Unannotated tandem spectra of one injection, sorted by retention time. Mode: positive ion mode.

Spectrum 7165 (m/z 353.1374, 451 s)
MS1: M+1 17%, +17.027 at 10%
40.941 / 11
49.987 / 11
60.081 / 34
74.087 / 11
86.100 / 57
94.963 / 11
98.990 / 11
123.083 / 23
125.005 / 46
129.931 / 11
131.863 / 11
133.121 / 11
184.080 / 1000
194.042 / 11

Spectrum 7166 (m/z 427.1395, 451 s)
72.081 / 48
86.099 / 120
104.111 / 96
122.030 / 72
130.053 / 72
136.069 / 72
177.034 / 96
184.076 / 252
231.046 / 120
244.048 / 1000
298.065 / 72
350.027 / 205
368.048 / 432
409.110 / 120

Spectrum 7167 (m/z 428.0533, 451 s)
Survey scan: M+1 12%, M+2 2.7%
97.029 / 16
136.066 / 1000
232.090 / 12
244.046 / 16
245.050 / 14
330.072 / 14
348.087 / 107

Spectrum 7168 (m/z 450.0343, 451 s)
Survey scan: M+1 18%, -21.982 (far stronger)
57.075 / 23
86.100 / 23
97.034 / 116
98.986 / 23
119.015 / 23
124.167 / 23
136.067 / 1000
198.979 / 47
200.942 / 490
216.995 / 279
250.105 / 279
296.967 / 116
314.970 / 47
348.084 / 116

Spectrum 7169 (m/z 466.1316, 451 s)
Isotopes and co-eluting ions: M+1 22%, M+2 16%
142.031 / 220
162.029 / 482
184.080 / 294
198.031 / 220
200.938 / 220
206.059 / 1000
216.044 / 856
234.051 / 367
250.094 / 220
255.055 / 294
273.066 / 294
319.073 / 686
337.079 / 497
368.027 / 220

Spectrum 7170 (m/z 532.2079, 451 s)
60.047 / 57
86.099 / 38
97.037 / 38
106.051 / 410
129.106 / 38
136.062 / 57
143.021 / 108
145.050 / 38
184.080 / 1000
185.086 / 466
211.076 / 38
250.107 / 76
268.114 / 95
452.067 / 57

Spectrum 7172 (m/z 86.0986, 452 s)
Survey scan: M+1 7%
40.030 / 428
41.999 / 428
42.990 / 428
43.939 / 428
44.977 / 428
47.016 / 428
49.957 / 428
52.967 / 428
55.896 / 428
56.055 / 1000
56.954 / 428
68.097 / 500
71.074 / 1000
75.909 / 500

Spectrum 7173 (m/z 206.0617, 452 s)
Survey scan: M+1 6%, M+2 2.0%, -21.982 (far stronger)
55.937 / 52
56.052 / 104
57.067 / 52
71.073 / 429
83.000 / 104
86.100 / 1000
98.992 / 52
104.110 / 52
124.033 / 52
146.986 / 208
149.065 / 52
150.072 / 156
160.096 / 52
162.096 / 52

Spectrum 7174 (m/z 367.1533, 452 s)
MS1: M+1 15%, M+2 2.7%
60.083 / 19
86.099 / 56
104.110 / 153
125.003 / 23
184.080 / 1000

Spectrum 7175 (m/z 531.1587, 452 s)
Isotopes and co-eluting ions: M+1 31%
60.083 / 11
86.098 / 46
98.983 / 11
104.112 / 34
125.008 / 28
184.080 / 1000
422.287 / 11

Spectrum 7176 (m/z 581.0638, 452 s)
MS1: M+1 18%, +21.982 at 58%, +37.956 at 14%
69.027 / 35
72.101 / 35
80.041 / 35
86.095 / 35
97.031 / 1000
104.111 / 35
113.034 / 35
177.006 / 69
184.081 / 284
184.960 / 35
206.012 / 35
209.065 / 69
307.039 / 104
405.027 / 104

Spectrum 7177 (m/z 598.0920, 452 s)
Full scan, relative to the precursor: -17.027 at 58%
97.031 / 1000
113.039 / 14
177.002 / 24
209.063 / 13
227.073 / 47
274.983 / 112
292.997 / 90
307.046 / 104
405.021 / 569

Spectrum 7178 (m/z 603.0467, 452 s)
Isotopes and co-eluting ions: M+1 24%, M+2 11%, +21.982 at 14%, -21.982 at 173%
97.033 / 50
200.938 / 36
227.078 / 15
249.053 / 25
274.981 / 17
292.987 / 10
296.962 / 49
314.977 / 22
329.023 / 51
347.041 / 19
384.009 / 11
405.021 / 73
427.011 / 1000

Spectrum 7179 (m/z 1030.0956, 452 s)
184.083 / 76
206.042 / 38
249.059 / 76
260.159 / 38
296.960 / 113
329.036 / 76
427.008 / 1000
450.038 / 288
586.001 / 76
603.038 / 113
626.123 / 76
774.076 / 374
854.047 / 302
1030.102 / 401

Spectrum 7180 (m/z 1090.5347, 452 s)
122.915 / 96
165.974 / 96
189.109 / 48
191.159 / 48
195.924 / 48
241.141 / 96
463.669 / 96
613.586 / 96
652.017 / 96
770.440 / 96
797.849 / 96
1030.111 / 96
1086.519 / 96
1090.520 / 1000

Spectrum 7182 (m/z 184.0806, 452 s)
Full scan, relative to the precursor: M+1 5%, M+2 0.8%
45.036 / 98
56.051 / 25
58.067 / 11
60.084 / 114
71.075 / 249
80.977 / 24
86.100 / 874
98.987 / 522
104.111 / 61
125.005 / 1000
166.070 / 34
184.083 / 30

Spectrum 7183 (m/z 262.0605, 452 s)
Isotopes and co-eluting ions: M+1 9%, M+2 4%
56.051 / 28
60.083 / 73
71.075 / 141
86.099 / 733
98.987 / 237
104.111 / 25
125.005 / 228
158.955 / 61
166.068 / 26
166.961 / 32
184.973 / 1000
202.984 / 70
244.050 / 33
262.060 / 22

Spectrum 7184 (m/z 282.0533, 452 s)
56.052 / 21
60.082 / 42
71.081 / 21
74.063 / 32
78.987 / 21
86.098 / 466
104.114 / 32
158.956 / 66
162.952 / 122
184.076 / 53
184.973 / 1000
202.986 / 142
244.048 / 58
262.057 / 54

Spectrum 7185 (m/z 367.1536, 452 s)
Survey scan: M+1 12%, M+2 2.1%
60.083 / 15
86.099 / 56
104.110 / 195
125.003 / 31
184.079 / 1000

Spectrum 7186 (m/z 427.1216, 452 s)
72.087 / 22
86.098 / 106
104.110 / 189
125.003 / 36
177.040 / 36
184.081 / 1000
200.940 / 36
244.048 / 631
298.068 / 22
347.044 / 22
350.032 / 97
368.040 / 104
409.104 / 89
427.127 / 36

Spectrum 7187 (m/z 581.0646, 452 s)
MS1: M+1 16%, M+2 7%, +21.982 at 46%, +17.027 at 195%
60.980 / 19
97.031 / 1000
176.995 / 58
227.077 / 58
244.061 / 58
274.976 / 77
293.004 / 39
307.041 / 39
325.056 / 58
342.933 / 39
350.030 / 58
368.051 / 39
405.027 / 166
409.104 / 39

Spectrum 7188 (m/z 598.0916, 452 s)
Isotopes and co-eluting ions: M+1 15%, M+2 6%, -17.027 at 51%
97.031 / 1000
177.000 / 12
227.073 / 34
274.983 / 87
292.994 / 78
307.046 / 73
405.027 / 667

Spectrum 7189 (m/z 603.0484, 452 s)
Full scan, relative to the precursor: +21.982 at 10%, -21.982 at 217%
97.030 / 166
200.934 / 36
227.077 / 18
249.062 / 27
274.981 / 38
292.997 / 35
296.965 / 51
307.044 / 42
314.977 / 24
329.023 / 36
347.041 / 22
384.001 / 15
405.029 / 339
427.005 / 1000

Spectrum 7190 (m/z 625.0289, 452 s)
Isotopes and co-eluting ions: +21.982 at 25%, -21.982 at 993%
142.954 / 28
160.083 / 28
168.070 / 28
171.084 / 56
182.172 / 28
200.936 / 84
204.090 / 56
296.957 / 56
302.923 / 56
329.036 / 56
347.036 / 56
369.022 / 140
427.013 / 1000
448.983 / 565

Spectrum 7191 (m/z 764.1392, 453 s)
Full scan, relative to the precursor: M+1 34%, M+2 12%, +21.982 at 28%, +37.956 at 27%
86.098 / 24
125.002 / 11
184.081 / 1000

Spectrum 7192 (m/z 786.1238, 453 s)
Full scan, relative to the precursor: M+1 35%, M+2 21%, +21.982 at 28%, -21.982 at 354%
58.046 / 11
98.992 / 11
111.040 / 11
125.007 / 21
130.848 / 11
141.078 / 11
157.904 / 11
176.127 / 11
184.079 / 1000
206.063 / 21
530.117 / 53
610.089 / 32
630.688 / 21
786.119 / 58

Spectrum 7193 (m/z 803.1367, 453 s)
90.927 / 48
134.032 / 72
166.078 / 24
177.042 / 24
184.083 / 96
199.985 / 24
204.185 / 24
223.082 / 1000
405.027 / 72
547.090 / 48
596.224 / 48
610.068 / 48
626.049 / 48
627.058 / 72

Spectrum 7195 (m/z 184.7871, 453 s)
45.036 / 86
46.039 / 62
60.083 / 52
61.087 / 80
71.075 / 63
72.078 / 223
80.978 / 38
86.099 / 31
87.103 / 1000
98.989 / 640
105.114 / 92
125.005 / 766
126.008 / 411
167.070 / 43

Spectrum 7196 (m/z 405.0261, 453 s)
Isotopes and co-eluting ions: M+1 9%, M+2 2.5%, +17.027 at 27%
41.041 / 11
69.035 / 20
71.075 / 11
72.077 / 26
87.102 / 139
97.031 / 1000
98.986 / 65
105.110 / 14
113.039 / 62
125.003 / 74
126.006 / 35
167.068 / 11
176.999 / 18
227.077 / 19

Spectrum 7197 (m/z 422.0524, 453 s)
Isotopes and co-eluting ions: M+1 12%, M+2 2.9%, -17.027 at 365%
97.031 / 1000
113.037 / 21
177.002 / 11
227.075 / 28

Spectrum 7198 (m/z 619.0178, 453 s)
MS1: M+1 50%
69.034 / 57
97.031 / 1000
113.039 / 34
209.061 / 25
216.904 / 25
227.077 / 94
301.982 / 34
307.051 / 25
312.928 / 65
328.936 / 34
330.943 / 34
363.005 / 34
442.982 / 756
619.018 / 34

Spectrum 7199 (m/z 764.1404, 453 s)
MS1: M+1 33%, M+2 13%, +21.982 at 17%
86.096 / 11
184.079 / 1000

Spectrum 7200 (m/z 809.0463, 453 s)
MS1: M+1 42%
97.030 / 351
184.079 / 120
227.080 / 14
274.983 / 78
292.992 / 135
307.046 / 92
325.053 / 19
372.955 / 19
405.029 / 1000
484.995 / 246
501.043 / 46
711.062 / 34
809.043 / 183

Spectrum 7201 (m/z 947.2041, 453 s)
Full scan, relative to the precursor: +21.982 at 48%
66.959 / 32
70.070 / 32
104.110 / 32
195.867 / 16
329.125 / 32
366.077 / 32
367.154 / 1000
405.027 / 80
485.010 / 32
619.340 / 32
653.238 / 32
771.673 / 32
809.055 / 64
947.216 / 94

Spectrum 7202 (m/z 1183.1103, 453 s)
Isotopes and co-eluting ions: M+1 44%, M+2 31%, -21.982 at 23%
247.310 / 33
254.745 / 33
367.156 / 66
427.008 / 171
601.211 / 33
603.045 / 697
639.848 / 33
671.073 / 66
751.052 / 492
779.085 / 144
831.024 / 406
927.086 / 374
1007.074 / 1000
1183.114 / 657

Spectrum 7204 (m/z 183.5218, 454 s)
45.035 / 119
56.052 / 31
58.067 / 15
60.083 / 115
71.076 / 316
80.977 / 40
86.100 / 994
98.987 / 640
104.112 / 61
125.005 / 1000
166.068 / 35

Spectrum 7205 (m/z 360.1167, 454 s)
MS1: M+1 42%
45.035 / 14
56.050 / 41
60.083 / 107
71.076 / 305
80.976 / 39
86.099 / 1000
98.987 / 796
104.112 / 62
125.003 / 723
166.068 / 42
184.079 / 123

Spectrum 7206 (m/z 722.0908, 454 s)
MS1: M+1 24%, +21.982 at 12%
44.051 / 20
76.027 / 10
97.031 / 15
142.031 / 1000
184.075 / 15
222.006 / 15
318.067 / 36
339.322 / 10
405.023 / 57
460.098 / 10
466.071 / 10
546.044 / 333
722.087 / 20

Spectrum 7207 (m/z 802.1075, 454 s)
71.075 / 56
104.115 / 56
142.029 / 218
149.857 / 28
160.186 / 28
172.132 / 28
184.083 / 463
318.067 / 84
405.046 / 56
546.071 / 271
617.382 / 56
626.037 / 1000
657.288 / 56
802.097 / 394

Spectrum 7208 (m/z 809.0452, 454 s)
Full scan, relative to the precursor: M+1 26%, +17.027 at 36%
66.038 / 24
97.033 / 507
184.083 / 36
227.071 / 60
274.985 / 64
292.994 / 84
307.046 / 134
325.060 / 36
405.026 / 1000
484.991 / 240
501.058 / 48
553.095 / 36
711.068 / 60
809.054 / 211

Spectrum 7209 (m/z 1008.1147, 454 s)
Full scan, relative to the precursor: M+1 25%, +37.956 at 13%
136.064 / 42
184.083 / 14
228.101 / 14
307.041 / 28
348.089 / 42
405.043 / 42
426.720 / 28
427.016 / 42
428.047 / 1000
603.055 / 42
604.077 / 82
752.098 / 70
809.066 / 28
832.060 / 217

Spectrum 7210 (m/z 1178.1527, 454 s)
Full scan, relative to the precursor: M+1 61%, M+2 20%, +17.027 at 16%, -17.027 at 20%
184.075 / 30
405.018 / 92
410.079 / 30
428.053 / 60
581.057 / 76
598.085 / 45
649.116 / 60
729.087 / 438
809.054 / 1000
905.124 / 106
985.087 / 240
986.084 / 30
1008.581 / 45
1161.138 / 98

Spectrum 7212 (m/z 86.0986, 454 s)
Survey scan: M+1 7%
40.021 / 65
41.029 / 65
42.033 / 65
43.042 / 65
44.021 / 65
45.928 / 65
54.029 / 65
56.050 / 1000
56.895 / 65
57.923 / 65
58.064 / 65
67.007 / 65
70.067 / 312
71.075 / 424

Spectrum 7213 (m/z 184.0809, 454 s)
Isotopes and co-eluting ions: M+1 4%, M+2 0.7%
45.035 / 134
56.051 / 20
58.067 / 11
60.083 / 130
71.075 / 291
80.976 / 22
86.099 / 946
98.987 / 578
104.111 / 59
125.005 / 1000
166.070 / 35
184.081 / 30

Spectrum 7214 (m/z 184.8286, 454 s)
45.034 / 83
46.038 / 49
60.082 / 68
61.085 / 62
71.075 / 96
72.078 / 186
80.976 / 37
86.100 / 127
87.102 / 1000
98.987 / 602
105.114 / 65
125.003 / 672
126.008 / 365
167.069 / 39

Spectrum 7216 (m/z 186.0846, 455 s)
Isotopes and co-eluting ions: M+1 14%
45.034 / 74
60.083 / 192
71.076 / 315
82.978 / 50
86.099 / 1000
88.107 / 169
98.987 / 122
100.991 / 561
104.114 / 64
106.113 / 44
125.005 / 60
126.011 / 92
127.008 / 967
186.087 / 43

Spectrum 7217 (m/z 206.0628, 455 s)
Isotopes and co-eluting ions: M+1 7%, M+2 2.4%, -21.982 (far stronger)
60.083 / 49
70.068 / 74
71.075 / 363
80.977 / 49
86.097 / 1000
88.106 / 49
100.993 / 123
104.109 / 49
111.008 / 49
124.031 / 49
127.007 / 144
146.987 / 144
150.069 / 74
186.077 / 49

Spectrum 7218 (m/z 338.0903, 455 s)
40.942 / 26
60.082 / 52
71.075 / 52
86.097 / 131
98.987 / 78
104.109 / 1000
125.005 / 78
146.987 / 52
155.012 / 52
181.037 / 52
184.079 / 292
240.107 / 52
258.120 / 105
320.078 / 105

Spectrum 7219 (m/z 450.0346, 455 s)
53.914 / 59
86.100 / 59
97.028 / 295
104.108 / 118
136.064 / 177
158.047 / 177
166.844 / 59
200.938 / 1000
216.994 / 236
250.105 / 295
256.018 / 118
296.964 / 554
352.056 / 118
370.073 / 118

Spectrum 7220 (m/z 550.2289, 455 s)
86.095 / 37
104.111 / 299
177.039 / 290
184.079 / 514
200.938 / 55
211.028 / 37
231.050 / 91
243.058 / 91
245.067 / 73
271.030 / 55
275.031 / 73
367.153 / 1000
421.094 / 297
475.119 / 103

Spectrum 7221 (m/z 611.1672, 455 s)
104.114 / 31
177.036 / 74
184.077 / 1000
207.042 / 21
221.082 / 21
231.055 / 21
243.058 / 21
275.029 / 31
355.095 / 41
356.095 / 31
367.164 / 51
421.097 / 106
475.119 / 57
550.144 / 59

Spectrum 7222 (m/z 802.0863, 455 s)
81.926 / 119
169.965 / 59
172.097 / 59
184.081 / 1000
192.908 / 59
199.792 / 59
208.155 / 59
213.253 / 59
421.103 / 119
546.061 / 238
550.127 / 119
626.044 / 708
704.107 / 119
802.089 / 436

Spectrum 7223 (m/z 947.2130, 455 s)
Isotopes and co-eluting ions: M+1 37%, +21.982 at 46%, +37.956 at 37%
71.915 / 30
104.106 / 44
135.857 / 30
166.973 / 15
170.113 / 15
184.083 / 59
367.153 / 1000
368.153 / 30
496.356 / 30
530.366 / 30
626.033 / 44
629.160 / 30
689.745 / 30
849.083 / 30

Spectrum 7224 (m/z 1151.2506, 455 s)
70.941 / 22
162.889 / 22
184.087 / 22
187.814 / 11
227.020 / 11
282.224 / 22
367.161 / 44
407.113 / 22
459.260 / 22
616.411 / 22
783.916 / 22
802.463 / 22
830.107 / 22
1151.255 / 1000

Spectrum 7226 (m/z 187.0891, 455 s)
43.020 / 177
45.035 / 177
60.085 / 354
61.085 / 177
70.071 / 177
71.064 / 177
72.080 / 532
82.983 / 177
87.103 / 1000
88.028 / 177
100.997 / 886
127.007 / 886
128.013 / 709
169.086 / 354

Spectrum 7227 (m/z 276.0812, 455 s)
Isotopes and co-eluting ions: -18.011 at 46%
56.046 / 176
69.034 / 176
78.926 / 176
83.077 / 176
84.044 / 1000
85.031 / 176
86.078 / 176
87.123 / 176
98.991 / 176
102.055 / 352
110.060 / 176
130.088 / 352
136.939 / 352
174.201 / 352

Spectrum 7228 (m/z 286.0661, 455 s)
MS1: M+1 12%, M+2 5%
56.053 / 51
71.070 / 51
86.097 / 856
95.108 / 51
104.111 / 310
158.958 / 102
183.000 / 102
184.085 / 153
184.980 / 102
194.051 / 266
206.062 / 102
209.006 / 1000
227.024 / 102
268.084 / 153

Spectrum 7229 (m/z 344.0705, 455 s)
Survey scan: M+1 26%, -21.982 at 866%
87.101 / 32
98.987 / 158
104.109 / 63
124.040 / 63
152.034 / 608
170.047 / 708
175.000 / 95
197.019 / 63
215.026 / 1000
240.059 / 95
244.052 / 63
246.045 / 63
284.052 / 95
327.083 / 63

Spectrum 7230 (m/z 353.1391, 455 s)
60.084 / 12
63.944 / 12
71.075 / 23
85.922 / 12
86.096 / 110
87.044 / 12
98.989 / 23
104.112 / 12
125.008 / 35
152.041 / 23
170.045 / 23
184.079 / 1000
215.022 / 23
344.075 / 35

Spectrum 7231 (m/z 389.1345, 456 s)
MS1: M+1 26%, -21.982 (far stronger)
45.028 / 20
57.069 / 20
84.084 / 40
86.099 / 101
104.109 / 169
122.077 / 81
129.058 / 40
146.982 / 296
152.060 / 226
184.079 / 178
206.062 / 1000
225.127 / 40
268.054 / 61
389.137 / 40

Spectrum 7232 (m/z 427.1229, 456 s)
72.083 / 43
86.099 / 87
104.108 / 35
184.075 / 15
184.978 / 18
198.091 / 22
206.060 / 11
244.048 / 1000
269.178 / 15
338.031 / 15
350.037 / 166
368.045 / 199
409.112 / 119
427.117 / 58

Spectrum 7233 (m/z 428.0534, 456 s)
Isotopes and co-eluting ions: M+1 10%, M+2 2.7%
97.028 / 15
136.065 / 1000
244.048 / 30
245.045 / 23
348.083 / 125
351.037 / 14
369.046 / 12

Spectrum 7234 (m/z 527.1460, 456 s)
136.065 / 43
146.984 / 57
184.081 / 10
206.062 / 1000
348.086 / 17

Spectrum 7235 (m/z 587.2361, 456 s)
45.969 / 17
70.064 / 17
104.112 / 34
120.120 / 17
146.984 / 94
180.095 / 924
184.085 / 34
185.083 / 34
206.066 / 1000
210.052 / 17
219.107 / 17
421.161 / 34
489.097 / 34
551.100 / 51

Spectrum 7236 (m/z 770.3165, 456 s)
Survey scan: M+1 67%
104.108 / 83
151.174 / 83
166.188 / 83
180.091 / 417
184.075 / 1000
206.062 / 83
208.176 / 83
213.163 / 83
247.076 / 83
264.716 / 83
363.165 / 167
367.164 / 83
449.104 / 250
770.310 / 250

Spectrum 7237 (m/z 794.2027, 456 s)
70.065 / 194
102.970 / 97
104.109 / 194
143.076 / 97
174.030 / 97
181.889 / 97
184.087 / 387
219.003 / 97
244.775 / 97
266.248 / 97
271.174 / 97
367.150 / 1000
449.104 / 194
473.005 / 194

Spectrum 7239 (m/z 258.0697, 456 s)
53.070 / 37
56.053 / 37
60.082 / 147
67.990 / 37
71.078 / 37
84.050 / 37
85.029 / 37
86.100 / 208
98.979 / 184
104.111 / 1000
125.005 / 425
138.023 / 74
166.076 / 74
184.081 / 184

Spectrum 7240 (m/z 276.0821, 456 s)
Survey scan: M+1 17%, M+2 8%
56.055 / 107
66.932 / 107
68.997 / 107
84.048 / 1000
85.029 / 322
87.118 / 107
98.978 / 107
102.058 / 214
104.112 / 214
136.937 / 214
138.018 / 428
156.032 / 214
194.061 / 214
202.133 / 214

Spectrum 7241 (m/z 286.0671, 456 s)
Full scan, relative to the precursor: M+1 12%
60.082 / 110
67.056 / 110
71.078 / 165
84.046 / 165
86.099 / 603
104.114 / 165
166.066 / 165
166.962 / 110
184.077 / 274
184.971 / 165
194.048 / 365
209.012 / 1000
227.022 / 165
268.079 / 220

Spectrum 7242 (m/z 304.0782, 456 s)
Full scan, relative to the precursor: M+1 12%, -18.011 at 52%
56.050 / 24
60.083 / 64
71.075 / 18
84.047 / 45
85.033 / 24
86.098 / 349
125.002 / 175
146.988 / 152
166.056 / 37
176.039 / 38
184.081 / 1000
194.050 / 103
206.060 / 78
212.065 / 70

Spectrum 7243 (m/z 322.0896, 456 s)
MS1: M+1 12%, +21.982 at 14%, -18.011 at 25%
56.050 / 77
84.047 / 532
85.030 / 130
102.059 / 201
129.021 / 82
130.053 / 217
156.032 / 153
166.056 / 162
174.045 / 85
176.041 / 104
194.052 / 1000
212.065 / 825
222.046 / 122
240.060 / 126

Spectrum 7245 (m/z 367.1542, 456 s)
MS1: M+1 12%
86.098 / 41
104.109 / 164
125.005 / 19
184.079 / 1000

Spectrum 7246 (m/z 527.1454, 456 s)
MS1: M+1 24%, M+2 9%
86.096 / 30
104.109 / 101
125.005 / 17
146.986 / 76
184.079 / 616
206.062 / 1000

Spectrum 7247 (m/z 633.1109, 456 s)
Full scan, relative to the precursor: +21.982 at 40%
75.075 / 47
146.988 / 95
184.079 / 842
185.076 / 47
206.062 / 1000
228.892 / 47
286.040 / 140
312.068 / 47
342.857 / 47
384.000 / 47
509.087 / 47
572.118 / 178
574.026 / 47
588.204 / 47

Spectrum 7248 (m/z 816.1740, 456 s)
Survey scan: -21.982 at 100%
184.081 / 296
235.075 / 148
309.120 / 148
367.145 / 1000
389.134 / 148
397.442 / 148
428.053 / 222
456.689 / 148
469.107 / 296
684.861 / 148
697.541 / 148
718.207 / 148
772.250 / 148
799.183 / 222

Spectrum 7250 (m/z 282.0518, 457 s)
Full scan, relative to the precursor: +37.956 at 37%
42.967 / 42
60.086 / 42
71.080 / 42
74.062 / 42
86.099 / 167
104.108 / 228
118.924 / 125
120.072 / 42
125.008 / 42
131.092 / 42
162.952 / 1000
163.124 / 42
163.960 / 42
184.079 / 226

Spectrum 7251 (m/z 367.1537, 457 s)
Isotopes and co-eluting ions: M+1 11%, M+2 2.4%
86.099 / 36
104.109 / 156
125.002 / 18
184.079 / 1000

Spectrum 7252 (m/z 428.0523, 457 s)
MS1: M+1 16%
86.099 / 26
97.030 / 17
104.109 / 51
125.003 / 11
136.065 / 1000
184.079 / 431
244.048 / 19
245.052 / 45
330.071 / 14
348.081 / 94
351.037 / 12
369.052 / 12

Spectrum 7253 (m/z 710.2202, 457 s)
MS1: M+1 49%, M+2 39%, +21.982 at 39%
94.986 / 18
104.109 / 77
136.067 / 328
184.081 / 18
206.060 / 68
244.050 / 26
245.050 / 26
330.071 / 18
348.071 / 62
367.156 / 35
389.137 / 1000
410.116 / 18
428.050 / 18
450.031 / 18

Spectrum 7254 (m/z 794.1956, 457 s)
104.112 / 65
147.875 / 32
150.882 / 32
156.853 / 32
171.824 / 32
182.206 / 32
183.213 / 32
184.075 / 355
187.822 / 32
206.064 / 32
299.216 / 65
367.153 / 1000
368.153 / 65
389.129 / 211

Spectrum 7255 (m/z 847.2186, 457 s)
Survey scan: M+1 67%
125.002 / 63
184.081 / 1000
185.231 / 32
191.054 / 32
191.789 / 32
194.804 / 32
212.118 / 32
239.896 / 32
304.262 / 63
367.151 / 95
582.118 / 63
725.169 / 127
749.061 / 63
847.217 / 158

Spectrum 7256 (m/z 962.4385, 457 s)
86.098 / 44
184.083 / 44
204.088 / 67
315.184 / 44
366.147 / 44
367.145 / 44
435.233 / 44
528.213 / 111
631.803 / 44
737.127 / 44
800.383 / 67
847.205 / 44
959.430 / 44
962.441 / 1000

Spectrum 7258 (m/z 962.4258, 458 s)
86.099 / 17
168.065 / 13
184.080 / 21
204.096 / 26
366.164 / 17
367.154 / 26
435.225 / 49
528.217 / 97
573.737 / 8
578.706 / 8
773.697 / 13
800.360 / 34
864.218 / 21
962.429 / 1000

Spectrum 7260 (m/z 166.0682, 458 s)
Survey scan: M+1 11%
40.008 / 200
42.034 / 200
53.041 / 200
58.072 / 200
59.074 / 200
70.062 / 200
71.075 / 600
80.972 / 200
84.001 / 400
86.099 / 1000
93.030 / 200
103.058 / 400
107.052 / 200
120.086 / 600

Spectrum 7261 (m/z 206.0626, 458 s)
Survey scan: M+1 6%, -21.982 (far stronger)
44.042 / 23
55.044 / 23
56.052 / 68
60.083 / 45
67.016 / 23
70.068 / 23
71.075 / 333
72.082 / 23
83.002 / 23
86.098 / 1000
104.110 / 23
111.010 / 45
146.054 / 23
146.986 / 197

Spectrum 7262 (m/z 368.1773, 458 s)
60.083 / 20
86.099 / 58
87.101 / 60
98.986 / 10
104.110 / 199
105.113 / 192
125.003 / 72
126.008 / 13
184.080 / 1000
185.084 / 984
199.098 / 11

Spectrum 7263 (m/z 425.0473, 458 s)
86.100 / 57
87.103 / 57
104.110 / 113
105.110 / 141
107.042 / 28
122.076 / 57
125.007 / 57
126.006 / 28
136.071 / 57
184.078 / 1000
185.080 / 687
207.069 / 57
247.096 / 113
356.127 / 57

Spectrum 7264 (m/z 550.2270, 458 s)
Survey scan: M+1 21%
104.111 / 328
177.040 / 48
184.080 / 280
198.094 / 11
231.057 / 31
243.052 / 14
287.183 / 24
367.151 / 1000
421.098 / 35
475.114 / 14
550.227 / 14

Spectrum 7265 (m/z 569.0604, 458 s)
63.917 / 89
104.114 / 134
132.985 / 89
136.067 / 223
146.986 / 89
177.038 / 134
184.085 / 223
185.084 / 89
186.079 / 89
206.063 / 238
367.157 / 1000
421.104 / 134
422.102 / 134
428.057 / 565

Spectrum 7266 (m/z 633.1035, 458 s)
78.912 / 52
86.096 / 52
182.087 / 52
184.083 / 1000
286.029 / 78
331.089 / 52
408.269 / 52
428.048 / 52
441.525 / 52
449.966 / 52
509.110 / 52
512.111 / 52
572.136 / 78
633.098 / 78

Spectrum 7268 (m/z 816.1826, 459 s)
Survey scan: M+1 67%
70.067 / 37
104.108 / 63
184.081 / 129
206.061 / 55
367.151 / 1000
389.132 / 108
410.040 / 29
428.048 / 37
469.098 / 197
491.086 / 29
718.204 / 37
755.194 / 37
799.183 / 37
816.190 / 383

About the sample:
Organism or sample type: Homo sapiens
MS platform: ABI Sciex 6600 TripleTOF
This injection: material: breast cancer cells; genotype: wild type; strain: MCF-7; chromatography: Reversed phase; ACQUITY UPLC BEH Amide (100 x 2.1mm,1.7um)
Data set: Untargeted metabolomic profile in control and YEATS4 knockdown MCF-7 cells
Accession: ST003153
